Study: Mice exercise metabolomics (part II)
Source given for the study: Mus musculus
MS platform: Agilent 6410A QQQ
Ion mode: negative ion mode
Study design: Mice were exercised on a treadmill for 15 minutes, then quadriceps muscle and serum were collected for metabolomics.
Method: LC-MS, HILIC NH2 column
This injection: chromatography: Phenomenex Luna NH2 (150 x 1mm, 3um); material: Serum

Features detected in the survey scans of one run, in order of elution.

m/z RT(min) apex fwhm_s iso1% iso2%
333.800 19.84 6.5e2 10 - -
211.934 19.86 1.0e3 28 - -
155.949 19.87 1.1e3 59 - -
372.972 19.87 1.0e3 58 - -
162.842 19.89 1.9e3 30 - -
345.011 19.89 1.4e3 10 - -
337.904 19.89 1.1e3 11 - -
256.237 19.89 1.1e3 21 - -
196.907 19.91 1.6e3 52 - -
260.921 19.91 7.9e2 18 - -
235.185 19.91 7.8e2 17 - -
268.905 19.92 1.1e3 7 - -
285.100 19.92 7.3e2 9 - -
259.818 19.92 6.8e2 19 - -
289.914 19.94 1.3e3 13 - -
261.060 19.94 1.2e3 57 - -
293.893 19.96 1.1e3 37 - -
176.048 19.96 1.1e3 21 - -
171.142 19.96 8.1e2 20 - -
156.948 19.97 8.5e2 36 - -
297.826 19.99 2.1e3 77 - -
283.265 20.02 1.5e3 19 - -
290.914 20.04 8.3e2 6 - -
370.872 20.04 7.8e2 39 - -
276.937 20.06 9.5e2 16 - -
997.013 20.06 7.6e2 60 - -
283.270 20.07 1.5e3 8 - -
196.910 20.07 1.2e3 4 - -
488.282 20.07 7.5e2 20 - -
171.145 20.07 6.7e2 6 - -
256.241 20.09 6.6e2 9 - -
157.130 20.11 1.3e3 5 - -
271.159 20.11 6.5e2 9 - -
352.859 20.12 7.8e2 10 - -
214.916 20.14 1.7e3 6 - -
414.876 20.14 7.6e2 48 - -
260.923 20.16 1.1e3 27 - -
477.264 20.17 1.0e3 38 - -
442.870 20.17 9.1e2 47 - -
489.281 20.19 1.2e3 30 32 -
193.056 20.21 6.8e2 10 - -
311.912 20.22 1.4e3 73 - -
276.933 20.22 8.9e2 11 - -
198.954 20.22 8.2e2 8 - -
257.823 20.24 2.0e3 53 - -
196.905 20.24 1.2e3 9 - -
195.814 20.26 2.1e3 44 - -
325.024 20.26 9.0e2 14 - -
211.936 20.27 9.8e2 41 - -
134.898 20.27 9.8e2 58 - -
221.845 20.27 8.9e2 28 - -
293.897 20.27 6.8e2 8 - -
195.035 20.27 6.6e2 15 - -
199.808 20.29 1.2e3 43 - -
116.964 20.29 9.7e2 35 - -
198.959 20.29 9.6e2 10 - -
285.103 20.29 8.4e2 9 - -
501.263 20.31 7.8e2 24 45 -
352.866 20.31 6.5e2 8 - -
174.060 20.32 7.9e2 15 - -
259.819 20.32 7.9e2 25 - -
198.962 20.34 1.0e3 12 - -
806.990 20.34 7.9e2 78 - -
214.919 20.37 2.0e3 38 - -
440.875 20.37 1.2e3 80 - -
268.904 20.37 1.2e3 45 - -
272.889 20.39 1.5e3 15 - -
370.876 20.39 8.9e2 33 - -
314.909 20.41 2.0e3 104 - -
174.958 20.41 1.7e3 35 - -
162.841 20.41 1.5e3 28 - -
256.239 20.41 6.8e2 17 - -
198.957 20.42 1.0e3 6 - -
211.933 20.42 9.2e2 23 - -
285.098 20.42 8.1e2 13 - -
289.912 20.44 1.3e3 32 - -
249.040 20.47 1.8e3 36 - -
248.976 20.47 1.6e3 33 - -
366.891 20.47 1.6e3 18 - -
343.997 20.47 1.1e3 12 - -
518.851 20.47 7.8e2 71 - -
311.910 20.51 1.5e3 13 - -
290.908 20.51 7.6e2 9 - -
294.891 20.51 6.7e2 6 - -
259.922 20.52 1.5e3 14 - -
171.140 20.52 9.4e2 38 - -
329.923 20.52 7.6e2 16 - -
157.127 20.54 1.4e3 45 - -
143.111 20.54 1.0e3 37 - -
290.912 20.54 9.8e2 37 - -
164.840 20.54 8.1e2 24 - -
283.267 20.56 1.6e3 28 - -
489.281 20.56 1.2e3 28 - -
115.079 20.56 9.5e2 43 - -
173.961 20.57 2.0e3 76 - -
433.298 20.57 1.3e3 47 - -
193.062 20.57 6.5e2 12 - -
194.909 20.59 1.8e3 23 - -
503.276 20.59 1.5e3 13 - -
257.927 20.61 1.7e3 83 - -
160.844 20.61 1.6e3 28 - -
276.937 20.61 8.3e2 12 - -
162.844 20.62 1.6e3 18 - -
259.926 20.62 1.2e3 9 - -
370.871 20.62 8.7e2 41 - -
196.907 20.64 1.5e3 59 - -
260.924 20.64 9.2e2 23 - -
352.859 20.64 8.3e2 26 - -
115.082 20.64 7.9e2 11 - -
261.064 20.64 7.0e2 8 - -
505.276 20.64 6.8e2 60 - -
283.269 20.66 1.4e3 12 - -
197.813 20.67 2.1e3 17 - -
194.912 20.67 1.7e3 37 - -
176.049 20.67 1.2e3 40 - -
332.919 20.69 1.3e3 85 - -
156.949 20.69 9.4e2 42 - -
331.921 20.69 9.0e2 20 - -
325.022 20.69 8.5e2 33 - -
337.902 20.71 1.7e3 30 - -
299.823 20.74 1.4e3 33 - -
449.293 20.74 7.5e2 52 - -
248.978 20.76 1.7e3 23 - -
503.283 20.76 1.3e3 20 - -
208.076 20.76 9.9e2 33 - -
268.908 20.76 9.6e2 18 - -
352.863 20.76 6.8e2 14 - -
257.821 20.77 1.5e3 6 - -
259.820 20.77 9.4e2 12 - -
365.894 20.77 7.9e2 42 - -
331.926 20.77 7.8e2 15 - -
395.872 20.77 7.3e2 31 - -
334.151 20.77 6.7e2 9 - -
339.038 20.77 6.6e2 17 - -
115.080 20.79 9.2e2 11 - -
297.830 20.81 1.5e3 7 - -
274.888 20.81 8.5e2 6 - -
195.818 20.82 1.8e3 6 - -
255.829 20.82 1.6e3 6 - -
314.912 20.82 1.4e3 7 - -
198.961 20.82 1.1e3 7 - -
332.923 20.82 9.8e2 7 - -
488.286 20.82 8.9e2 35 - -
212.937 20.82 7.8e2 11 - -
503.277 20.84 1.3e3 13 - -
221.847 20.84 8.7e2 18 - -
343.996 20.84 7.9e2 11 - -
174.962 20.86 1.7e3 12 - -
313.912 20.86 1.4e3 108 - -
174.065 20.86 8.4e2 9 - -
191.025 20.87 1.4e3 10 - -
299.823 20.87 1.2e3 34 - -
219.849 20.87 1.0e3 9 - -
488.285 20.87 7.7e2 27 - -
398.867 20.87 7.6e2 24 - -
59.017 20.89 8.6e2 24 - -
372.977 20.89 7.5e2 18 - -
261.060 20.91 9.2e2 26 - -
214.915 20.92 1.5e3 9 - -
440.873 20.92 1.1e3 8 - -
370.869 20.92 9.4e2 21 - -
1040.037 20.92 8.7e2 47 - -
518.849 20.92 8.3e2 7 - -
293.897 20.92 7.0e2 15 - -
333.801 20.92 6.8e2 26 - -
335.905 20.94 1.9e3 102 - -
143.112 20.94 1.1e3 22 - -
171.143 20.94 1.0e3 12 - -
115.078 20.94 7.5e2 20 - -
997.014 20.94 7.1e2 30 - -
318.892 20.96 6.7e2 34 - -
191.022 20.97 1.2e3 21 - -
366.893 20.99 1.6e3 10 - -
331.920 20.99 7.2e2 17 - -
198.956 21.01 1.2e3 20 - -
433.296 21.02 1.2e3 20 - -
162.842 21.04 1.6e3 21 - -
219.847 21.04 9.4e2 4 - -
325.020 21.04 7.7e2 21 - -
176.048 21.06 1.0e3 13 - -
635.358 21.06 8.1e2 29 - -
230.919 21.06 7.6e2 12 - -
193.057 21.06 6.5e2 14 - -
257.927 21.07 2.0e3 22 - -
249.039 21.07 1.4e3 21 - -
274.883 21.07 1.2e3 22 - -
461.271 21.07 9.1e2 30 - -
501.267 21.07 8.4e2 30 - -
209.938 21.09 1.9e3 11 - -
297.825 21.09 1.7e3 21 - -
489.279 21.09 1.2e3 13 31 -
276.934 21.09 1.0e3 18 - -
221.846 21.09 9.3e2 17 - -
518.853 21.09 8.2e2 13 - -
855.980 21.09 6.7e2 35 - -
503.277 21.11 1.5e3 13 - -
171.140 21.11 9.9e2 11 - -
352.856 21.12 7.1e2 6 - -
272.885 21.14 1.7e3 20 - -
199.805 21.14 1.1e3 11 - -
